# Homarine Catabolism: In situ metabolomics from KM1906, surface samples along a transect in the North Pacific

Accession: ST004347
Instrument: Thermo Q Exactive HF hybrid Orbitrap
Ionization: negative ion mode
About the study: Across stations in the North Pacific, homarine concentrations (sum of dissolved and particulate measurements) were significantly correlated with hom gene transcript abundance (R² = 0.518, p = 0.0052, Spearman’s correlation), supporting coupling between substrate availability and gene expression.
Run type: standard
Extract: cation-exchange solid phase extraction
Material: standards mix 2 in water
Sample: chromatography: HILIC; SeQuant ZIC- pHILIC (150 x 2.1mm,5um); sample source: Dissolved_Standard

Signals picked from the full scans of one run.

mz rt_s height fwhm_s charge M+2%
91.029 218 4.7e5 5 - -
134.046 219 5.1e6 33 - -
214.080 219 4.9e5 120 - -
108.021 221 2.1e6 15 1 -
76.969 221 9.9e5 6 - -
109.028 222 2.9e6 18 - -
153.018 223 2.4e7 18 1 1
61.987 223 2.9e6 5 - -
115.039 223 1.1e6 34 - -
116.927 224 1.3e6 10 - -
137.940 226 1.0e6 18 - -
111.019 226 4.0e6 21 1 -
76.969 232 1.1e6 160 - -
101.060 232 7.0e5 66 - -
110.991 233 8.4e5 6 - -
110.991 236 1.0e6 18 - -
108.995 237 1.8e7 24 - -
79.956 240 1.1e6 14 - -
116.933 240 5.1e5 47 - -
282.962 240 5.1e5 24 - -
116.928 245 1.0e6 35 - -
61.987 249 2.4e6 13 - -
137.940 249 1.0e6 39 1 -
73.028 251 6.8e6 37 1 -
87.044 252 7.2e5 5 - -
75.008 256 7.4e5 10 - -
126.904 259 4.6e7 18 - -
135.030 259 1.7e6 28 - -
122.024 260 1.2e6 8 - -
188.905 260 1.0e6 18 - -
106.040 262 2.6e6 4 - -
316.739 262 1.2e6 23 - -
226.830 262 1.0e6 19 - -
87.044 262 7.8e5 38 - -
83.024 262 5.3e5 8 - -
109.040 262 4.5e5 5 - -
318.738 265 5.2e5 25 - -
215.837 266 8.2e5 34 - -
214.080 266 4.7e5 12 - -
61.987 268 7.6e6 22 - -
394.002 269 6.6e5 23 1 -
134.046 272 1.1e7 35 - -
106.040 273 1.1e6 6 - -
135.050 276 7.1e5 35 1 -
166.017 280 1.7e7 33 - -
137.940 280 9.6e5 15 1 -
266.090 281 7.0e5 33 - -
122.024 283 2.8e6 38 1 -
167.021 285 7.8e5 33 - -
168.013 288 8.4e5 33 - -
106.040 290 1.8e6 4 - -
137.940 290 1.0e6 137 - -
106.040 295 1.4e6 4 - -
83.024 295 6.6e5 4 - -
101.060 301 6.2e5 35 - -
103.039 304 7.9e6 40 - -
61.987 304 2.7e6 6 - -
214.080 311 5.3e5 47 - -
116.927 312 1.0e6 14 - -
61.987 314 2.8e6 9 - -
106.040 316 2.1e6 14 1 -
61.987 323 3.0e6 12 - -
106.040 326 2.2e6 4 - -
61.987 334 2.9e6 8 - -
73.028 339 2.2e6 33 - -
61.996 339 8.8e5 1313 - -
124.051 341 8.4e5 27 - -
83.024 342 8.8e5 7 - -
109.040 342 4.9e5 7 - -
106.040 343 2.4e6 8 - -
214.082 344 4.4e5 6 - -
265.044 345 4.5e5 28 - -
107.035 346 7.4e5 9 - -
243.062 347 2.1e6 34 - -
306.058 347 1.5e6 41 - -
61.987 348 2.6e6 4 - -
111.019 350 4.6e6 36 - -
100.039 350 7.9e5 54 - -
114.935 351 1.1e6 19 - -
101.004 351 7.3e5 22 - -
61.987 352 3.0e6 7 - -
116.933 352 5.4e5 229 - -
83.013 354 1.8e6 33 - -
101.023 355 4.0e8 69 1 -
73.028 355 2.5e6 21 - -
83.013 356 1.7e6 5 - -
106.040 359 1.4e6 10 - -
83.024 359 9.2e5 10 - -
61.987 360 3.0e6 6 - -
103.028 361 2.6e6 33 - -
75.008 361 8.7e5 267 - -
214.080 361 5.3e5 101 - -
101.042 362 7.7e5 44 - -
129.091 364 6.6e5 144 - -
83.013 365 1.7e6 29 - -
116.927 366 1.3e6 92 - -
61.987 367 3.1e6 7 - -
114.935 369 9.5e5 5 - -
117.018 369 8.9e5 75 - -
101.004 369 6.5e5 9 - -
